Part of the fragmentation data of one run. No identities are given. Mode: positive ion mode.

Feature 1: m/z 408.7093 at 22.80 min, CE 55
dominant [above 20% of base peak] at m/z 56.5088; 60.3360; 63.7142; 108.3403; 122.0258; 189.3354; 229.2546; 243.8022; 261.6396.

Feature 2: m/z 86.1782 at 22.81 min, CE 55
dominant [above 20% of base peak] at m/z 62.0899.

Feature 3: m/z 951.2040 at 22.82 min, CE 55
dominant [above 20% of base peak] at m/z 170.1822; 177.9533; 253.2555; 377.7073; 586.6570; 667.1255.

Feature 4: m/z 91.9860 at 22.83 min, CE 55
dominant [above 20% of base peak] at m/z 51.4631; 82.0827; 89.8201.

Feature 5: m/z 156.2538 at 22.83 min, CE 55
dominant [above 20% of base peak] at m/z 53.4899; 53.5566; 70.0443; 70.5429; 88.5150; 98.3732.

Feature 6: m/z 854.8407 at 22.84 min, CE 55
dominant [above 20% of base peak] at m/z 66.0084; 210.0491; 298.0848; 324.9281; 428.1706; 434.8906; 637.4584.

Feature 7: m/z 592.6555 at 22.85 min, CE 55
dominant [above 20% of base peak] at m/z 63.1694; 76.5177; 157.2851; 192.9860; 411.1335.

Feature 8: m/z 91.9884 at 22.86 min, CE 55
dominant [above 20% of base peak] at m/z 50.0297; 52.8208; 55.8988; 56.2793; 60.5653; 62.7559; 69.4272; 81.9067.

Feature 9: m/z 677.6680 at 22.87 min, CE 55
dominant [above 20% of base peak] at m/z 80.0864; 137.9212; 148.8085; 282.9521; 634.4048.

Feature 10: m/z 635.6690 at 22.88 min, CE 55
dominant [above 20% of base peak] at m/z 170.0991; 192.7669; 204.0814; 252.2797; 271.7237; 293.7151; 346.8458.

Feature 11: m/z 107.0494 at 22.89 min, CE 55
dominant [above 20% of base peak] at m/z 54.3889; 55.8323; 67.7471; 84.2656; 94.1301; 96.4561.

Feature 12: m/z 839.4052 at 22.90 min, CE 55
dominant [above 20% of base peak] at m/z 304.9442; 494.2917; 718.9941; 802.2094.

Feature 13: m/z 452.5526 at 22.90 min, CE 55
dominant [above 20% of base peak] at m/z 50.0723; 51.0085; 70.9757; 89.1101.

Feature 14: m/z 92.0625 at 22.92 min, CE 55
dominant [above 20% of base peak] at m/z 50.7431; 56.2297; 70.0512; 78.3825.

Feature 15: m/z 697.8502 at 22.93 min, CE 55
dominant [above 20% of base peak] at m/z 75.7179; 79.3837; 97.9899.

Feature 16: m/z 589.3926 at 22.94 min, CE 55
dominant [above 20% of base peak] at m/z 53.0551; 56.9746; 132.1362; 189.0894; 216.7524; 231.1319; 300.1208; 542.8802.

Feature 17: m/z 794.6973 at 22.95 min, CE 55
dominant [above 20% of base peak] at m/z 134.8751; 139.1228; 149.8245; 282.0963.

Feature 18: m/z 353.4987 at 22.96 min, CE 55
dominant [above 20% of base peak] at m/z 64.0863; 82.0201; 83.9422; 125.0766; 163.1037.

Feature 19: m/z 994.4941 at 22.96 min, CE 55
dominant [above 20% of base peak] at m/z 109.8830; 240.1256; 255.9953; 349.4279; 402.2496; 409.0198; 611.8363.

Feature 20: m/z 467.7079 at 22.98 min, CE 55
dominant [above 20% of base peak] at m/z 123.0425; 139.0267; 228.1839; 244.0198; 251.3096; 452.0959.

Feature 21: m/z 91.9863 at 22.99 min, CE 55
dominant [above 20% of base peak] at m/z 52.7742; 60.0987; 64.2633; 70.1583; 83.6379.

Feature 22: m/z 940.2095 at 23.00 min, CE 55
dominant [above 20% of base peak] at m/z 198.9744; 240.8870; 349.2364; 588.1606.

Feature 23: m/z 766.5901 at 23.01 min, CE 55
dominant [above 20% of base peak] at m/z 54.1231; 55.1671; 74.7688; 78.7584; 197.8433; 331.3282.

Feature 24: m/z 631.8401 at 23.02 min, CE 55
dominant [above 20% of base peak] at m/z 97.8970; 116.2876; 117.6866; 120.9066; 152.2739; 238.1152; 262.3867.

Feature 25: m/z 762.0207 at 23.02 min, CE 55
dominant [above 20% of base peak] at m/z 98.8682; 111.0233; 111.9849; 126.9431; 705.3686.

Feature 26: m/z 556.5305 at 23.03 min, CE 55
dominant [above 20% of base peak] at m/z 79.8905; 108.0979; 124.1403; 228.0294; 234.0877.

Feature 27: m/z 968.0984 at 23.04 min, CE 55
dominant [above 20% of base peak] at m/z 89.9794; 100.0139.

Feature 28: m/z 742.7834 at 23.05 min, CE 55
dominant [above 20% of base peak] at m/z 51.9520; 62.0579; 177.1591; 236.9974; 294.9926; 343.1443; 619.7982.

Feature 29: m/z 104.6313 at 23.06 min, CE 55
dominant [above 20% of base peak] at m/z 58.6030; 61.6010; 93.2822; 96.5808; 99.7677.

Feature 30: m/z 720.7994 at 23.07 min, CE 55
dominant [above 20% of base peak] at m/z 83.8769; 88.9373; 342.2145; 351.2058.

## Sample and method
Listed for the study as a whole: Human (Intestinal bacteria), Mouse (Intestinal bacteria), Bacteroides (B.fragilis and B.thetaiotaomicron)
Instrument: Thermo Q-Exactive HF
Study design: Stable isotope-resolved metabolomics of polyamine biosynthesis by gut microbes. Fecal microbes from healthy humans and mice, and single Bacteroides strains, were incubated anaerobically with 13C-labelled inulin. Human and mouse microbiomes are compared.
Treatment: 13C-labelled inulin tracer
Material: microbial cells
Method: Fmoc-derivatization-LC-HRMS
Time: 24 h
Study: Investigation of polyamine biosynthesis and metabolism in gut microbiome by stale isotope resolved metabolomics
